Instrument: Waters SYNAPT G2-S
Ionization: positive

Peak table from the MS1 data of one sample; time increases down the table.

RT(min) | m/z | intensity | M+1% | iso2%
0.37 | 313.880 | 2.0e2 | - | -
0.84 | 126.092 | 1.4e3 | - | -
0.84 | 298.113 | 1.3e3 | - | -
0.84 | 341.107 | 1.2e3 | - | -
0.84 | 186.076 | 1.2e3 | - | -
0.84 | 115.040 | 1.0e3 | - | -
0.84 | 275.071 | 9.2e2 | - | -
0.84 | 155.045 | 9.2e2 | - | -
0.84 | 240.086 | 8.5e2 | - | -
0.98 | 247.107 | 1.4e3 | - | -
0.98 | 132.988 | 1.3e3 | - | -
0.98 | 346.992 | 1.2e3 | - | -
0.98 | 230.081 | 8.4e2 | - | -
0.98 | 126.008 | 7.1e2 | - | -
1.04 | 248.149 | 1.4e3 | - | -
1.04 | 389.131 | 1.0e3 | - | -
1.04 | 163.087 | 8.7e2 | - | -
1.04 | 328.956 | 7.8e2 | - | -
1.04 | 173.961 | 7.0e2 | - | -
1.04 | 186.992 | 5.9e2 | - | -
1.04 | 242.983 | 5.7e2 | - | -
1.04 | 145.966 | 4.8e2 | - | -
1.04 | 361.006 | 4.6e2 | - | -
1.04 | 273.977 | 4.1e2 | - | -
1.10 | 230.102 | 1.2e3 | - | -
1.10 | 197.006 | 9.6e2 | - | -
1.10 | 353.085 | 9.2e2 | - | -
1.10 | 124.992 | 5.3e2 | - | -
1.10 | 183.084 | 4.2e2 | - | -
1.18 | 367.062 | 1.3e3 | - | -
1.18 | 268.970 | 1.1e3 | - | -
1.18 | 143.034 | 9.1e2 | - | -
1.18 | 303.069 | 8.3e2 | - | -
1.18 | 168.029 | 6.3e2 | - | -
1.18 | 227.140 | 5.7e2 | - | -
1.18 | 232.986 | 5.6e2 | - | -
1.18 | 177.958 | 4.0e2 | - | -
1.18 | 309.179 | 3.0e2 | - | -
1.24 | 141.959 | 1.0e3 | - | -
1.24 | 384.188 | 7.2e2 | - | -
1.24 | 442.107 | 7.1e2 | - | -
1.24 | 212.972 | 4.8e2 | - | -
1.24 | 139.989 | 3.6e2 | - | -
1.24 | 180.985 | 2.7e2 | - | -
1.31 | 167.082 | 1.0e3 | - | -
1.31 | 137.024 | 7.1e2 | - | -
1.31 | 116.975 | 4.2e2 | - | -
1.31 | 144.992 | 3.9e2 | - | -
1.31 | 269.161 | 3.7e2 | - | -
1.37 | 299.041 | 1.2e3 | - | -
1.37 | 185.093 | 1.1e3 | - | -
1.37 | 210.957 | 1.1e3 | - | -
1.37 | 185.043 | 1.0e3 | - | -
1.37 | 190.933 | 5.4e2 | - | -
1.37 | 234.040 | 5.4e2 | - | -
1.37 | 273.060 | 5.0e2 | - | -
1.37 | 159.957 | 4.0e2 | - | -
1.37 | 223.907 | 3.2e2 | - | -
1.37 | 283.128 | 2.8e2 | - | -
1.45 | 167.087 | 8.7e2 | - | -
1.45 | 234.084 | 7.0e2 | - | -
1.45 | 218.929 | 4.2e2 | - | -
1.45 | 172.978 | 4.1e2 | - | -
1.45 | 270.978 | 3.9e2 | - | -
1.45 | 143.002 | 3.6e2 | - | -
1.45 | 301.079 | 3.4e2 | - | -
1.51 | 229.952 | 1.4e3 | - | -
1.51 | 126.972 | 1.0e3 | - | -
1.51 | 250.960 | 7.4e2 | - | -
1.51 | 110.976 | 6.6e2 | - | -
1.51 | 166.123 | 6.2e2 | - | -
1.51 | 171.149 | 4.9e2 | - | -
1.51 | 229.964 | 4.8e2 | - | -
1.51 | 164.988 | 3.7e2 | - | -
1.56 | 195.912 | 1.3e3 | - | -
1.56 | 112.076 | 1.1e3 | - | -
1.56 | 182.997 | 5.6e2 | - | -
1.56 | 236.938 | 5.4e2 | - | -
1.56 | 130.967 | 4.5e2 | - | -
1.56 | 112.956 | 4.5e2 | - | -
1.56 | 268.912 | 4.4e2 | - | -
1.56 | 359.038 | 4.3e2 | - | -
1.56 | 117.936 | 2.8e2 | - | -
1.64 | 212.103 | 1.3e3 | - | -
1.64 | 501.084 | 1.1e3 | - | -
1.64 | 167.918 | 3.0e2 | - | -
1.70 | 209.043 | 6.4e2 | - | -
1.78 | 135.031 | 1.5e3 | - | -
1.84 | 121.065 | 9.7e2 | - | -
1.92 | 204.102 | 1.4e3 | - | -
1.92 | 135.044 | 1.4e3 | - | -
1.92 | 148.077 | 1.4e3 | - | -
1.92 | 199.095 | 1.4e3 | - | -
1.92 | 223.109 | 1.1e3 | - | -
1.92 | 124.076 | 1.1e3 | - | -
1.92 | 308.151 | 1.0e3 | - | -
1.92 | 211.145 | 1.0e3 | - | -
1.92 | 204.086 | 1.0e3 | - | -
1.92 | 226.070 | 9.5e2 | - | -
1.98 | 413.106 | 1.5e3 | - | -
2.04 | 177.103 | 1.4e3 | - | -
2.04 | 260.091 | 1.4e3 | - | -
2.04 | 293.109 | 1.4e3 | - | -
2.04 | 162.023 | 1.4e3 | - | -
2.04 | 145.064 | 1.4e3 | - | -
2.04 | 453.100 | 1.3e3 | - | -
2.04 | 262.108 | 1.3e3 | - | -
2.04 | 179.082 | 1.3e3 | - | -
2.04 | 304.119 | 1.2e3 | - | -
2.04 | 215.090 | 1.2e3 | - | -
2.04 | 110.061 | 1.0e3 | - | -
2.12 | 133.065 | 1.4e3 | - | -
2.12 | 234.112 | 1.3e3 | - | -
2.12 | 264.123 | 1.1e3 | - | -
2.12 | 422.143 | 1.1e3 | - | -
2.12 | 135.092 | 9.7e2 | - | -
2.18 | 191.107 | 1.5e3 | - | -
2.18 | 424.127 | 1.2e3 | - | -
2.18 | 445.165 | 1.0e3 | - | -
2.18 | 177.091 | 1.0e3 | - | -
2.18 | 306.135 | 9.2e2 | - | -
2.26 | 161.060 | 1.2e3 | - | -
2.26 | 279.084 | 1.1e3 | - | -
2.26 | 189.091 | 8.9e2 | - | -
2.26 | 159.117 | 7.0e2 | - | -
2.26 | 237.110 | 6.5e2 | - | -
2.32 | 277.105 | 1.0e3 | - | -
2.32 | 295.152 | 1.0e3 | - | -
2.32 | 405.114 | 9.8e2 | - | -
2.32 | 351.142 | 9.5e2 | - | -
2.32 | 161.097 | 8.3e2 | - | -
2.40 | 469.203 | 1.5e3 | - | -
2.46 | 278.140 | 1.5e3 | - | -
2.46 | 233.080 | 1.3e3 | - | -
2.46 | 251.090 | 1.3e3 | - | -
2.46 | 247.096 | 1.3e3 | - | -
2.46 | 293.136 | 9.4e2 | - | -
2.52 | 286.110 | 1.1e3 | - | -
2.52 | 296.150 | 9.7e2 | - | -
2.52 | 311.183 | 8.5e2 | - | -
2.59 | 463.123 | 1.2e3 | - | -
2.65 | 131.086 | 1.4e3 | - | -
2.65 | 218.078 | 1.3e3 | - | -
2.65 | 371.132 | 1.2e3 | - | -
2.65 | 253.142 | 8.3e2 | - | -
2.65 | 229.085 | 6.7e2 | - | -
2.65 | 471.183 | 6.1e2 | - | -
2.73 | 137.097 | 1.5e3 | - | -
2.73 | 373.146 | 1.1e3 | - | -
2.73 | 470.205 | 6.4e2 | - | -
2.73 | 163.112 | 6.4e2 | - | -
2.79 | 453.207 | 1.3e3 | - | -
2.79 | 195.100 | 1.3e3 | - | -
2.79 | 147.081 | 1.1e3 | - | -
2.79 | 238.107 | 1.0e3 | - | -
2.79 | 268.123 | 7.2e2 | - | -
2.79 | 157.102 | 4.8e2 | - | -
2.87 | 121.066 | 6.4e2 | - | -
2.87 | 217.123 | 5.9e2 | - | -
2.87 | 187.127 | 5.4e2 | - | -
2.87 | 257.080 | 4.4e2 | - | -
2.87 | 303.073 | 3.8e2 | - | -
2.93 | 239.126 | 1.3e3 | - | -
2.93 | 421.148 | 1.2e3 | - | -
2.93 | 291.121 | 8.2e2 | - | -
2.93 | 414.268 | 6.9e2 | - | -
2.93 | 153.068 | 5.1e2 | - | -
2.93 | 297.132 | 4.5e2 | - | -
2.93 | 183.115 | 4.3e2 | - | -
2.93 | 261.111 | 4.2e2 | - | -
2.93 | 197.065 | 3.9e2 | - | -
2.93 | 465.139 | 3.7e2 | - | -
2.99 | 263.127 | 1.2e3 | - | -
2.99 | 315.124 | 1.0e3 | - | -
2.99 | 217.087 | 4.5e2 | - | -
2.99 | 330.136 | 4.2e2 | - | -
2.99 | 285.077 | 3.4e2 | - | -
3.07 | 240.124 | 1.2e3 | - | -
3.07 | 301.075 | 8.4e2 | - | -
3.07 | 111.081 | 6.2e2 | - | -
3.07 | 221.118 | 5.2e2 | - | -
3.07 | 307.151 | 3.7e2 | - | -
3.13 | 469.168 | 1.4e3 | - | -
3.13 | 173.133 | 1.0e3 | - | -
3.13 | 215.142 | 4.2e2 | - | -
3.20 | 298.165 | 9.3e2 | - | -
3.20 | 399.164 | 8.7e2 | - | -
3.20 | 306.135 | 5.3e2 | - | -
3.20 | 189.055 | 4.5e2 | - | -
3.20 | 295.188 | 4.3e2 | - | -
3.20 | 280.095 | 2.5e2 | - | -
3.26 | 407.130 | 1.2e3 | - | -
3.26 | 219.101 | 1.0e3 | - | -
3.26 | 180.067 | 5.6e2 | - | -
3.26 | 207.111 | 5.1e2 | - | -
3.26 | 210.114 | 3.7e2 | - | -
3.26 | 225.126 | 3.4e2 | - | -
3.26 | 411.164 | 2.6e2 | - | -
3.34 | 201.127 | 1.4e3 | - | -
3.34 | 293.137 | 1.3e3 | - | -
